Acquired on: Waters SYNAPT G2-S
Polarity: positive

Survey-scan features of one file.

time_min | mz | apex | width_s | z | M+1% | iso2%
13.28 | 227.175 | 1.8e3 | 6 | - | - | -
13.28 | 230.890 | 1.1e3 | 15 | - | - | -
13.28 | 209.951 | 5.4e2 | 15 | - | - | -
13.32 | 161.096 | 2.3e3 | 5 | - | - | -
13.32 | 179.107 | 1.0e3 | 4 | - | - | -
13.32 | 187.126 | 6.6e2 | 4 | - | - | -
13.32 | 299.060 | 5.8e2 | 11 | - | - | -
13.32 | 159.116 | 5.7e2 | 5 | - | - | -
13.32 | 163.076 | 5.1e2 | 11 | - | - | -
13.32 | 297.082 | 4.5e2 | 16 | - | - | -
13.37 | 113.963 | 4.5e3 | 5 | - | - | -
13.37 | 116.972 | 8.4e2 | 5 | - | - | -
13.41 | 177.127 | 1.9e3 | 10 | - | - | -
13.41 | 281.050 | 1.5e3 | 5 | - | - | -
13.41 | 149.023 | 1.3e3 | 5 | - | - | -
13.41 | 219.174 | 1.0e3 | 5 | - | - | -
13.41 | 250.118 | 8.6e2 | 5 | - | - | -
13.41 | 170.096 | 7.5e2 | 10 | - | - | -
13.41 | 223.063 | 5.8e2 | 9 | - | - | -
13.41 | 133.064 | 5.4e2 | 15 | - | - | -
13.46 | 113.963 | 4.4e3 | 5 | - | - | -
13.46 | 131.974 | 2.0e3 | 5 | - | - | -
13.46 | 227.175 | 1.8e3 | 5 | - | - | -
13.46 | 178.909 | 1.0e3 | 15 | - | - | -
13.46 | 140.068 | 7.8e2 | 5 | - | - | -
13.46 | 118.086 | 7.6e2 | 5 | - | - | -
13.50 | 177.127 | 1.7e3 | 5 | - | - | -
13.50 | 281.050 | 1.3e3 | 5 | - | - | -
13.50 | 179.107 | 1.0e3 | 6 | 1 | 20 | -
13.50 | 250.118 | 8.8e2 | 5 | - | - | -
13.50 | 271.262 | 5.9e2 | 10 | - | - | -
13.50 | 163.076 | 5.3e2 | 6 | - | - | -
13.54 | 219.936 | 9.2e2 | 11 | - | - | -
13.56 | 113.963 | 4.6e3 | 5 | - | - | -
13.56 | 227.175 | 2.3e3 | 5 | - | - | -
13.56 | 118.086 | 7.9e2 | 5 | - | - | -
13.59 | 161.096 | 2.1e3 | 4 | 1 | 15 | -
13.59 | 281.050 | 1.4e3 | 5 | - | - | -
13.59 | 219.174 | 9.7e2 | 4 | - | - | -
13.59 | 250.118 | 8.5e2 | 4 | - | - | -
13.59 | 170.096 | 6.5e2 | 4 | - | - | -
13.59 | 223.064 | 6.4e2 | 8 | - | - | -
13.59 | 299.060 | 6.2e2 | 5 | - | - | -
13.64 | 156.042 | 1.6e3 | 11 | - | - | -
13.69 | 179.107 | 1.0e3 | 5 | - | - | -
13.69 | 170.096 | 7.0e2 | 5 | - | - | -
13.69 | 163.075 | 5.2e2 | 10 | - | - | -
13.74 | 113.964 | 6.8e3 | 4 | - | - | -
13.74 | 227.175 | 3.9e3 | 4 | 1 | 12 | -
13.74 | 141.959 | 2.8e3 | 4 | - | - | -
13.74 | 193.930 | 2.5e3 | 11 | - | - | -
13.74 | 159.969 | 1.3e3 | 5 | - | - | -
13.77 | 161.096 | 1.9e3 | 4 | - | - | -
13.77 | 179.106 | 8.3e2 | 6 | - | - | -
13.77 | 281.051 | 7.9e2 | 4 | - | - | -
13.77 | 250.118 | 6.6e2 | 6 | - | - | -
13.81 | 194.117 | 2.5e3 | 5 | - | - | -
13.81 | 1000.282 | 6.7e2 | 9 | 2 | 102 | -
13.81 | 919.255 | 5.1e2 | 8 | 2 | 70 | -
13.84 | 113.963 | 1.1e4 | 5 | - | - | -
13.84 | 227.175 | 7.4e3 | 5 | 1 | 13 | -
13.84 | 141.959 | 4.1e3 | 5 | - | - | -
13.84 | 159.969 | 1.9e3 | 5 | - | - | -
13.84 | 139.988 | 1.2e3 | 5 | - | - | -
13.84 | 130.159 | 8.4e2 | 5 | - | - | -
13.84 | 155.974 | 5.5e2 | 6 | - | - | -
13.84 | 111.968 | 4.7e2 | 5 | - | - | -
13.87 | 219.174 | 7.4e2 | 4 | - | - | -
13.87 | 187.126 | 5.2e2 | 4 | - | - | -
13.87 | 135.079 | 5.0e2 | 7 | - | - | -
13.87 | 133.065 | 4.7e2 | 10 | - | - | -
13.90 | 224.128 | 1.3e3 | 4 | 1 | 12 | -
13.92 | 178.122 | 1.4e4 | 9 | 1 | 11 | -
13.92 | 193.930 | 2.1e3 | 9 | - | - | -
13.92 | 264.872 | 1.1e3 | 27 | - | - | -
13.92 | 137.964 | 6.4e2 | 15 | - | - | -
13.92 | 196.133 | 4.7e2 | 4 | - | - | -
13.92 | 248.863 | 4.6e2 | 47 | - | - | -
13.92 | 119.049 | 4.5e2 | 9 | - | - | -
14.00 | 130.159 | 1.8e3 | 9 | 1 | 10 | -
14.00 | 173.078 | 1.6e3 | 9 | - | - | -
14.00 | 130.966 | 6.2e2 | 7 | - | - | -
14.00 | 289.096 | 5.8e2 | 8 | - | - | -
14.00 | 233.099 | 5.0e2 | 14 | - | - | -
14.00 | 258.887 | 4.6e2 | 15 | - | - | -
14.02 | 227.175 | 1.2e4 | 4 | - | - | -
14.02 | 217.104 | 7.1e3 | 4 | 1 | 10 | -
14.02 | 141.959 | 4.3e3 | 6 | - | - | -
14.02 | 159.969 | 1.7e3 | 6 | - | - | -
14.02 | 139.988 | 1.4e3 | 10 | - | - | -
14.02 | 116.972 | 1.4e3 | 10 | - | - | -
14.02 | 144.982 | 1.1e3 | 8 | - | - | -
14.02 | 121.966 | 8.7e2 | 9 | - | - | -
14.02 | 103.955 | 6.2e2 | 9 | - | - | -
14.02 | 146.980 | 6.1e2 | 8 | - | - | -
14.05 | 250.118 | 5.5e2 | 4 | - | - | -
14.07 | 117.102 | 4.7e2 | 7 | - | - | -
14.08 | 193.930 | 2.2e3 | 4 | 1 | 7 | -
14.10 | 227.175 | 1.7e4 | 5 | 1 | 12 | -
14.10 | 217.104 | 1.5e4 | 4 | - | - | -
14.10 | 209.164 | 2.4e3 | 5 | - | - | -
14.10 | 159.968 | 1.9e3 | 5 | - | - | -
14.10 | 139.988 | 1.7e3 | 5 | - | - | -
14.10 | 111.968 | 6.4e2 | 12 | - | - | -
14.10 | 195.122 | 6.3e2 | 5 | - | - | -
14.10 | 114.965 | 4.5e2 | 21 | - | - | -
14.15 | 135.079 | 1.8e3 | 8 | - | - | -
14.15 | 177.127 | 1.4e3 | 10 | - | - | -
14.15 | 131.082 | 7.9e2 | 15 | - | - | -
14.18 | 245.186 | 2.2e3 | 4 | 1 | 16 | -
14.18 | 140.962 | 1.1e3 | 26 | - | - | -
14.18 | 192.138 | 1.1e3 | 10 | - | - | -
14.18 | 233.077 | 8.2e2 | 20 | - | - | -
14.18 | 137.964 | 7.3e2 | 5 | - | - | -
14.18 | 182.962 | 5.6e2 | 17 | - | - | -
14.20 | 227.175 | 2.1e4 | 5 | 1 | 11 | -
14.20 | 217.104 | 1.9e4 | 5 | 1 | 7 | -
14.20 | 141.959 | 3.7e3 | 5 | - | - | -
14.20 | 246.862 | 3.6e3 | 7 | 1 | 10 | -
14.20 | 209.165 | 2.8e3 | 4 | - | - | -
14.20 | 193.930 | 1.8e3 | 17 | - | - | -
14.20 | 159.969 | 1.7e3 | 5 | - | - | -
14.20 | 100.112 | 1.1e3 | 5 | - | - | -
14.20 | 287.889 | 7.1e2 | 5 | - | - | -
14.20 | 111.968 | 6.6e2 | 10 | - | - | -
14.20 | 122.019 | 6.2e2 | 6 | - | - | -
14.20 | 195.122 | 5.6e2 | 4 | - | - | -
14.20 | 140.069 | 5.1e2 | 4 | - | - | -
14.20 | 263.874 | 4.8e2 | 22 | - | - | -
14.20 | 125.107 | 4.4e2 | 13 | - | - | -
14.23 | 193.108 | 2.2e3 | 11 | - | - | -
14.23 | 180.096 | 1.0e3 | 19 | - | - | -
14.23 | 133.064 | 6.6e2 | 6 | - | - | -
14.23 | 250.118 | 6.1e2 | 10 | - | - | -
14.23 | 170.095 | 5.3e2 | 12 | - | - | -
14.23 | 162.085 | 4.9e2 | 11 | - | - | -
14.25 | 174.090 | 5.0e2 | 19 | - | - | -
14.28 | 217.104 | 1.7e4 | 5 | 1 | 8 | -
14.28 | 277.125 | 1.7e3 | 13 | 1 | 15 | -
14.28 | 230.890 | 1.7e3 | 11 | - | - | -
14.28 | 458.901 | 4.8e2 | 6 | - | - | -
14.29 | 227.175 | 2.0e4 | 5 | 1 | 11 | -
14.29 | 113.964 | 1.3e4 | 5 | - | - | -
14.29 | 261.131 | 1.3e4 | 5 | - | - | -
14.29 | 131.974 | 5.1e3 | 5 | 1 | 8 | -
14.29 | 141.959 | 4.4e3 | 5 | - | - | -
14.29 | 139.988 | 2.4e3 | 5 | 1 | 9 | 38
14.29 | 239.148 | 2.4e3 | 5 | - | - | -
14.29 | 128.951 | 1.3e3 | 5 | - | - | -
14.29 | 245.865 | 1.1e3 | 11 | - | - | -
14.29 | 259.115 | 1.0e3 | 6 | - | - | -
14.29 | 112.967 | 9.4e2 | 11 | - | - | -
14.29 | 100.112 | 8.6e2 | 6 | - | - | -
14.29 | 115.964 | 8.0e2 | 5 | - | - | -
14.29 | 118.967 | 7.7e2 | 17 | - | - | -
14.33 | 161.082 | 5.1e3 | 14 | - | - | -
14.33 | 211.118 | 1.8e3 | 14 | - | - | -
14.33 | 134.071 | 1.1e3 | 10 | - | - | -
14.33 | 120.056 | 1.1e3 | 8 | - | - | -
14.33 | 179.106 | 8.6e2 | 4 | - | - | -
14.33 | 219.174 | 6.2e2 | 4 | - | - | -
14.33 | 159.116 | 4.7e2 | 10 | - | - | -
14.34 | 111.092 | 1.3e3 | 5 | - | - | -
14.34 | 126.103 | 6.3e2 | 28 | - | - | -
14.36 | 133.086 | 4.8e2 | 15 | - | - | -
14.38 | 261.131 | 1.6e4 | 5 | 1 | 10 | -
14.38 | 141.959 | 4.1e3 | 5 | - | - | -
14.38 | 239.149 | 2.0e3 | 6 | 1 | 16 | -
14.38 | 191.941 | 2.0e3 | 21 | - | - | -
14.38 | 277.104 | 1.6e3 | 5 | 1 | 16 | -
14.38 | 284.206 | 1.4e3 | 5 | - | - | -
14.38 | 128.951 | 1.3e3 | 5 | - | - | -
14.38 | 182.962 | 6.3e2 | 17 | - | - | -
14.38 | 244.867 | 5.4e2 | 13 | - | - | -
14.38 | 157.084 | 5.4e2 | 17 | - | - | -
14.38 | 179.989 | 4.5e2 | 6 | - | - | -
14.42 | 176.106 | 9.8e2 | 27 | - | - | -
14.42 | 170.095 | 5.9e2 | 5 | - | - | -
14.46 | 158.096 | 9.8e2 | 10 | - | - | -
14.46 | 275.109 | 4.8e2 | 17 | - | - | -
14.47 | 227.175 | 2.4e4 | 4 | 1 | 12 | 1
14.47 | 139.988 | 1.9e3 | 5 | - | - | -
14.47 | 116.972 | 1.6e3 | 5 | - | - | -
14.47 | 100.112 | 1.2e3 | 10 | - | - | -
14.47 | 141.983 | 9.8e2 | 5 | - | - | -
14.47 | 120.023 | 5.9e2 | 10 | - | - | -
14.47 | 142.961 | 4.4e2 | 20 | - | - | -
14.51 | 120.056 | 1.0e3 | 8 | - | - | -
14.54 | 321.152 | 2.1e3 | 20 | - | - | -
14.54 | 171.099 | 6.7e2 | 5 | - | - | -
14.57 | 227.175 | 3.0e4 | 5 | 1 | 10 | -
14.57 | 249.157 | 1.7e4 | 4 | - | - | -
14.57 | 209.165 | 3.0e3 | 5 | 1 | 18 | -
14.57 | 239.149 | 2.5e3 | 5 | - | - | -
14.57 | 159.969 | 2.0e3 | 5 | - | - | -
14.57 | 284.206 | 1.7e3 | 5 | - | - | -
14.57 | 128.951 | 1.6e3 | 5 | - | - | -
14.57 | 100.112 | 1.4e3 | 5 | - | - | -
14.57 | 303.141 | 1.3e3 | 20 | - | - | -
14.57 | 344.227 | 6.1e2 | 10 | - | - | -
